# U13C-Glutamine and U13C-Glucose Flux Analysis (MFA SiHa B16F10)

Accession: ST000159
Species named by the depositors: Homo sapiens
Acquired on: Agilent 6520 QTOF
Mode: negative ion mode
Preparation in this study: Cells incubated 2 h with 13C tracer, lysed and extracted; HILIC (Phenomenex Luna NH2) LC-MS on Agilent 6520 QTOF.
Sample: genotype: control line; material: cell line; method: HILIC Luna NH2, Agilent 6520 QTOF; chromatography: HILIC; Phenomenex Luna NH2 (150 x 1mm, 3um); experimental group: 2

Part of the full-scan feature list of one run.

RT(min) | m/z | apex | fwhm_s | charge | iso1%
26.45 | 516.806 | 2.5e3 | 34 | - | -
26.47 | 195.033 | 1.3e3 | 88 | - | -
26.52 | 581.815 | 1.5e3 | 15 | - | -
26.53 | 374.849 | 3.7e3 | 13 | - | -
26.53 | 672.751 | 2.6e3 | 139 | - | -
26.53 | 597.814 | 1.6e3 | 12 | - | -
26.53 | 709.772 | 1.2e3 | 101 | - | -
26.55 | 210.918 | 2.3e3 | 11 | - | -
26.55 | 306.081 | 1.9e3 | 11 | - | -
26.55 | 786.756 | 1.5e3 | 220 | - | -
26.55 | 598.819 | 1.2e3 | 9 | - | -
26.57 | 275.882 | 3.5e3 | 116 | - | -
26.57 | 285.096 | 1.7e3 | 15 | - | -
26.57 | 408.829 | 1.4e3 | 32 | - | -
26.57 | 313.902 | 1.3e3 | 9 | - | -
26.57 | 417.872 | 1.2e3 | 30 | - | -
26.57 | 598.808 | 1.2e3 | 22 | - | -
26.57 | 454.817 | 1.1e3 | 45 | - | -
26.58 | 613.786 | 2.5e3 | 178 | - | -
26.58 | 812.747 | 1.7e3 | 232 | - | -
26.58 | 611.788 | 1.3e3 | 169 | - | -
26.58 | 193.054 | 1.2e3 | 22 | - | -
26.60 | 355.857 | 1.7e3 | 56 | - | -
26.60 | 330.900 | 1.2e3 | 26 | - | -
26.62 | 630.791 | 2.9e3 | 191 | - | -
26.62 | 453.817 | 1.2e3 | 29 | - | -
26.63 | 597.807 | 1.3e3 | 11 | - | -
26.63 | 590.766 | 1.3e3 | 21 | - | -
26.65 | 698.748 | 1.2e3 | 10 | - | -
26.67 | 215.912 | 1.1e3 | 17 | - | -
26.68 | 340.897 | 1.4e3 | 19 | - | -
26.70 | 551.804 | 2.6e3 | 57 | - | -
26.70 | 176.941 | 1.7e3 | 8 | - | -
26.70 | 631.791 | 1.3e3 | 21 | - | -
26.70 | 674.770 | 1.3e3 | 12 | 1 | 58
26.72 | 264.010 | 1.3e3 | 47 | - | -
26.73 | 215.917 | 1.3e3 | 23 | - | -
26.75 | 628.745 | 2.6e3 | 65 | - | -
26.75 | 356.998 | 1.4e3 | 7 | - | -
26.77 | 312.985 | 3.6e3 | 25 | - | -
